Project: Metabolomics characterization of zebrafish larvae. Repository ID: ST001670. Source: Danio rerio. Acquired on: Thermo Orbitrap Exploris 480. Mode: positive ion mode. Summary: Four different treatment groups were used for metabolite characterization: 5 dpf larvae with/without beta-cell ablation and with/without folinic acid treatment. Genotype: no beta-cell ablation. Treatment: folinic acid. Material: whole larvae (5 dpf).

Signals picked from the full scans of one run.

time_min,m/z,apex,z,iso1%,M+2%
2.50,93.057,1.0e5,-,-,-
2.50,119.060,9.8e4,-,-,-
2.50,390.249,9.7e4,-,-,-
2.50,204.084,9.4e4,-,-,-
2.50,187.016,9.2e4,-,-,-
2.50,278.160,8.6e4,-,-,-
2.50,394.353,8.5e4,-,-,-
2.50,138.017,8.5e4,-,-,-
2.50,337.329,8.2e4,-,-,-
2.50,362.254,7.8e4,-,-,-
2.51,384.296,7.6e5,1,19,-
2.51,343.259,5.2e5,-,-,-
2.51,151.033,5.0e5,-,-,-
2.51,198.185,3.5e5,-,-,-
2.51,274.111,2.7e5,-,-,-
2.51,249.170,2.4e5,-,-,-
2.51,517.353,2.0e5,2,48,-
2.51,283.181,2.0e5,-,-,-
2.51,274.201,1.9e5,-,-,-
2.51,556.442,1.6e5,-,-,-
2.51,792.517,1.6e5,1,53,-
2.51,193.101,1.6e5,-,-,-
2.51,380.337,1.5e5,-,-,-
2.51,822.594,1.5e5,-,-,-
2.51,790.671,1.4e5,-,-,-
2.51,319.068,1.4e5,-,-,-
2.51,599.624,1.4e5,-,-,-
2.51,647.503,1.4e5,-,-,-
2.51,357.221,1.3e5,-,-,-
2.51,350.327,1.3e5,-,-,-
2.51,89.835,1.3e5,-,-,-
2.51,115.075,1.2e5,-,-,-
2.51,181.159,1.2e5,-,-,-
2.51,872.530,1.2e5,-,-,-
2.51,301.165,1.1e5,-,-,-
2.51,201.015,1.0e5,-,-,-
2.51,346.223,1.0e5,-,-,-
2.51,501.358,9.8e4,-,-,-
2.51,207.159,9.7e4,-,-,-
2.51,276.126,9.1e4,-,-,-
2.51,199.169,8.8e4,-,-,-
2.51,368.001,8.5e4,-,-,-
2.51,363.310,8.1e4,-,-,-
2.51,720.526,7.6e4,-,-,-
2.52,468.390,2.8e5,-,-,-
2.52,87.625,2.3e5,-,-,-
2.52,495.340,2.3e5,2,73,-
2.52,155.107,2.2e5,-,-,-
2.52,512.416,2.2e5,1,34,-
2.52,834.601,2.1e5,1,51,-
2.52,109.101,1.8e5,-,-,-
2.52,336.202,1.5e5,-,-,-
2.52,168.035,1.4e5,-,-,-
2.52,185.038,1.3e5,-,-,-
2.52,371.004,1.2e5,-,-,-
2.52,438.379,1.1e5,-,-,-
2.52,388.234,9.6e4,-,-,-
2.52,331.129,9.3e4,-,-,-
2.52,163.148,9.0e4,-,-,-
2.52,676.500,7.9e4,-,-,-
2.54,806.570,7.1e5,1,62,-
2.54,455.051,3.6e5,-,-,-
2.54,420.332,3.0e5,1,29,-
2.54,290.142,1.5e5,-,-,-
2.54,518.333,1.3e5,-,-,-
2.54,247.154,1.1e5,-,-,-
2.54,188.128,1.1e5,-,-,-
2.54,526.432,1.0e5,-,-,-
2.54,251.139,9.8e4,-,-,-
2.54,388.298,9.5e4,-,-,-
2.54,598.622,8.7e4,-,-,-
2.55,884.537,7.2e5,-,-,-
2.55,358.089,5.9e5,1,15,-
2.55,113.096,2.2e5,-,-,-
2.55,135.055,1.9e5,-,-,-
2.55,789.661,1.5e5,-,-,-
2.55,600.469,1.5e5,-,-,-
2.55,173.117,1.3e5,-,-,-
2.55,817.649,9.6e4,-,-,-
2.55,688.521,9.5e4,-,-,-
2.55,838.632,9.0e4,-,-,-
2.55,324.993,8.8e4,-,-,-
2.55,294.137,8.3e4,-,-,-
2.55,802.630,8.2e4,-,-,-
2.56,326.254,6.4e5,1,19,-
2.56,100.063,1.5e5,-,-,-
2.56,570.458,9.3e4,-,-,-
2.57,780.554,1.3e5,1,66,-
2.57,644.495,1.1e5,-,-,-
2.57,784.585,1.0e5,1,74,-
2.57,606.348,9.8e4,-,-,-
2.57,746.607,7.8e4,-,-,-
2.58,857.517,5.8e5,1,52,-
2.58,649.520,5.4e5,1,46,-
2.58,786.601,3.7e5,1,51,-
2.58,240.196,3.3e5,-,-,-
2.58,774.601,2.8e5,1,51,21
2.58,345.221,2.6e5,-,-,-
2.58,325.249,2.0e5,-,-,-
2.58,183.101,1.9e5,-,-,-
2.58,202.180,1.7e5,-,-,-
2.58,537.536,1.6e5,-,-,-
2.58,210.103,1.4e5,-,-,-
2.58,204.105,1.3e5,-,-,-
2.58,344.228,1.2e5,-,-,-
2.58,228.079,1.2e5,-,-,-
2.58,182.154,1.2e5,-,-,-
2.58,329.244,1.2e5,-,-,-
2.58,750.538,1.1e5,-,-,-
2.58,268.264,1.1e5,-,-,-
2.58,342.118,1.0e5,-,-,-
2.58,84.510,8.3e4,-,-,-
2.59,822.528,4.9e5,1,54,-
2.59,758.570,4.7e5,1,50,-
2.59,860.538,1.4e5,-,-,-
2.59,371.101,1.4e5,-,-,-
2.59,388.254,1.1e5,-,-,-
2.59,300.202,1.1e5,-,-,-
2.59,212.201,1.0e5,-,-,-
2.59,370.280,1.0e5,-,-,-
2.59,239.149,9.1e4,-,-,-
2.59,539.367,8.9e4,-,-,-
2.59,555.177,8.2e4,-,-,-
2.60,432.280,7.7e4,-,-,-
2.61,188.082,6.3e5,1,10,-
2.61,137.071,5.6e5,1,9,-
2.61,158.117,4.1e5,-,-,-
2.61,336.326,3.5e5,-,-,-
2.61,611.504,2.2e5,1,48,-
2.61,581.240,1.3e5,-,-,-
2.61,242.211,8.6e4,-,-,-
2.61,271.119,8.2e4,-,-,-
2.61,582.245,7.8e4,-,-,-
2.61,850.546,7.8e4,-,-,-
2.61,414.306,7.6e4,-,-,-
2.63,583.255,6.5e5,1,32,-
2.63,82.053,5.7e5,-,-,-
2.63,888.560,4.5e5,1,46,-
2.63,599.503,4.5e5,1,46,-
2.63,566.336,4.3e5,1,23,-
2.63,265.253,3.5e5,-,-,-
2.63,811.530,3.3e5,-,-,-
2.63,446.095,2.8e5,-,-,-
2.63,266.106,2.7e5,-,-,-
2.63,732.552,2.5e5,1,39,-
2.63,211.133,2.5e5,-,-,-
2.63,859.531,2.3e5,-,-,-
2.63,764.607,2.3e5,-,-,-
2.63,215.128,2.0e5,-,-,-
2.63,720.555,1.4e5,-,-,-
2.63,871.533,1.4e5,-,-,-
2.63,343.205,1.3e5,-,-,-
2.63,748.585,1.3e5,1,68,-
2.63,247.242,1.2e5,-,-,-
2.63,663.454,1.1e5,-,-,-
2.63,747.573,1.0e5,-,-,-
2.63,81.620,9.9e4,-,-,-
2.63,637.519,9.7e4,-,-,-
2.63,760.513,9.2e4,-,-,-
2.63,257.000,9.0e4,-,-,-
2.63,510.033,7.7e4,-,-,-
2.64,554.176,1.6e5,-,-,-
2.64,315.228,1.6e5,-,-,-
2.65,270.279,8.3e4,-,-,-
2.66,387.079,4.6e5,-,-,-
2.66,346.332,3.2e5,1,25,-
2.66,257.995,3.2e5,-,-,-
2.66,564.174,2.4e5,-,-,-
2.66,788.521,1.6e5,-,-,-
2.66,706.541,1.3e5,-,-,-
2.66,276.181,1.1e5,-,-,-
2.66,365.346,9.9e4,-,-,-
2.66,312.237,9.7e4,-,-,-
2.66,243.207,9.5e4,-,-,-
2.66,273.135,8.5e4,-,-,-
2.67,211.169,3.2e5,-,-,-
2.67,805.690,2.4e5,-,-,-
2.67,193.159,2.3e5,-,-,-
2.67,188.165,2.0e5,-,-,-
2.67,311.233,1.9e5,-,-,-
2.67,270.206,1.4e5,-,-,-
2.67,554.238,1.4e5,-,-,-
2.67,855.059,1.3e5,-,-,-
2.67,546.700,1.2e5,3,85,-
2.67,144.138,1.1e5,-,-,-
2.67,824.540,1.0e5,-,-,-
2.67,517.015,9.9e4,-,-,-
2.67,295.211,9.7e4,-,-,-
2.67,161.096,8.9e4,-,-,-
2.67,300.117,8.1e4,-,-,-
2.68,878.575,3.6e5,1,54,-
2.68,766.562,3.0e5,-,-,-
2.68,561.041,2.8e5,-,-,-
2.68,302.132,1.5e5,-,-,-
2.68,352.090,1.3e5,-,-,-
2.68,334.223,1.3e5,-,-,-
2.68,531.690,9.8e4,3,73,-
2.68,298.186,9.2e4,-,-,-
2.68,341.153,8.9e4,-,-,-
2.68,456.344,8.1e4,-,-,-
